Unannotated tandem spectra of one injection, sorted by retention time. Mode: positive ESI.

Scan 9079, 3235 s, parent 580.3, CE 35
163.0 11
194.9 8
199.2 16
225.0 8
231.0 41
242.8 15
248.8 41
256.1 16
261.1 40
276.3 13
291.1 13
313.3 11
316.3 8
319.4 17
331.3 11
333.1 30
342.3 12
347.1 35
357.0 18
365.3 65
383.0 100
392.9 71
397.8 9
399.1 23
400.3 51
401.1 42
410.9 15
418.3 20
419.7 9
451.6 29
469.3 46
509.2 20
536.4 35
543.3 13
562.4 36
580.1 22

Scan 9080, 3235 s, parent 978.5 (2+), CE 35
306.3 15
468.4 100
537.5 21
575.9 19
594.8 45
614.5 23
616.3 33
776.8 16
795.6 39
799.0 11
824.2 7
873.4 91
895.4 17
917.4 21
947.5 8
961.4 9
1045.1 17
1256.2 27
1292.2 27
1349.3 25
1350.5 25
1351.1 9
1365.6 24
1470.6 27
1494.7 14
1510.7 16
1513.0 30

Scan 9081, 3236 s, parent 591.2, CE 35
176.0 7
177.0 27
189.1 13
195.2 24
196.9 7
209.2 13
213.2 15
222.9 14
226.1 9
227.2 20
253.1 12
255.4 26
266.8 17
269.2 15
279.3 25
283.2 74
291.0 16
292.1 11
301.4 17
303.0 10
309.2 15
314.8 29
316.2 25
332.3 13
343.4 18
363.3 47
383.2 26
391.3 32
429.1 100
445.2 37
469.6 24
537.2 14
554.8 15
572.4 25
573.5 38
576.7 47

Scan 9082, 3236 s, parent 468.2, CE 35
144.0 4
270.1 8
288.2 12
306.1 71
414.2 6
432.2 44
450.2 100

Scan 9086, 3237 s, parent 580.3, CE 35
175.1 7
197.2 4
201.0 6
207.1 9
212.4 9
213.2 6
215.2 4
219.1 6
225.2 7
231.0 58
237.2 4
243.0 23
248.9 39
261.1 52
279.2 5
283.2 7
289.2 5
301.1 10
315.0 6
321.1 23
328.8 7
347.2 44
356.7 6
365.1 96
375.1 12
383.1 100
392.9 23
401.0 54
410.8 15
417.1 6
418.3 5
469.3 7
545.3 14
562.4 4

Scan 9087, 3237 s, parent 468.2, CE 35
144.0 9
270.2 9
288.1 12
306.3 85
414.2 7
432.2 51
450.2 100

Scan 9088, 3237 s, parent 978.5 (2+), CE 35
321.1 28
410.8 37
468.3 25
496.2 18
569.4 41
615.6 22
691.3 41
754.9 71
757.6 50
761.6 17
817.2 40
902.8 15
918.3 57
935.2 66
936.3 13
988.8 30
1027.7 19
1042.3 26
1061.7 12
1127.6 30
1165.2 49
1298.5 11
1306.6 37
1346.4 22
1348.6 35
1349.4 31
1350.2 49
1350.9 31
1366.5 100
1438.0 13
1470.3 12
1471.7 20
1493.6 42
1510.6 50
1512.7 37
1691.3 14

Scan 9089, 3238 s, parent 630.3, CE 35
270.2 7
306.2 5
414.2 28
432.3 16
450.2 38
468.2 82
594.3 56
612.3 100

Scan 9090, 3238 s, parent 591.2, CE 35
173.1 12
177.9 32
179.0 37
195.1 26
223.3 12
224.9 18
227.2 28
229.2 37
237.1 11
243.2 18
245.3 16
256.7 12
282.1 22
283.3 16
289.3 36
297.2 34
299.4 14
307.3 9
315.3 24
323.3 26
333.3 15
339.5 33
361.2 20
373.5 11
385.1 10
411.0 71
411.6 49
413.9 18
421.5 31
429.4 33
457.1 31
458.0 19
459.5 13
464.4 48
573.1 100
573.8 26

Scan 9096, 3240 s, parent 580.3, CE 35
173.1 6
189.0 5
195.0 6
197.0 6
201.2 7
207.0 6
212.9 13
215.1 11
219.1 8
230.4 17
231.0 47
243.2 25
246.9 6
248.9 43
253.1 9
261.1 51
279.2 15
293.2 6
297.1 11
300.9 6
319.0 10
321.1 18
325.1 5
329.2 6
347.2 64
357.0 10
365.2 86
374.8 18
383.0 100
392.9 41
401.1 50
410.7 23
418.3 11
545.2 11
561.3 7
562.3 6

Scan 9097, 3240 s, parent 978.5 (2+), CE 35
343.2 10
375.2 7
455.8 21
468.2 51
469.3 81
630.7 9
639.8 10
671.4 8
677.4 9
718.9 15
789.5 30
793.0 6
822.3 9
839.3 12
840.5 9
885.6 7
887.0 14
889.3 37
936.5 9
1007.6 7
1026.2 6
1043.2 15
1104.6 100
1274.6 11
1309.0 17
1326.8 11
1342.2 36
1348.6 6
1350.2 14
1364.7 6
1365.7 15
1366.7 7
1472.0 14
1511.5 20
1512.2 46
1512.8 16

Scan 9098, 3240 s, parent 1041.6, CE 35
301.1 11
321.6 14
325.4 14
399.6 11
409.2 15
425.1 19
469.4 23
501.4 11
539.0 11
550.5 13
551.4 20
575.2 14
659.9 17
661.5 33
679.3 24
681.6 19
697.5 30
715.3 86
737.1 16
763.8 12
793.7 14
807.8 17
809.5 11
825.7 12
843.5 18
849.6 16
861.4 100
877.8 34
879.2 47
895.5 36
950.7 12
974.0 12
997.4 28
1005.3 19
1006.2 17
1023.5 68

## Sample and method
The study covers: Daucus carota, Capsicum annuum, Malus pumila, Brassica oleracea var. italica
Acquired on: LTQ-FT (Thermo Fisher Scientific)
Run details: organism: Capsicum annuum; isolate: KDRI2022_SE62_KP008; tissue: fruit
Study: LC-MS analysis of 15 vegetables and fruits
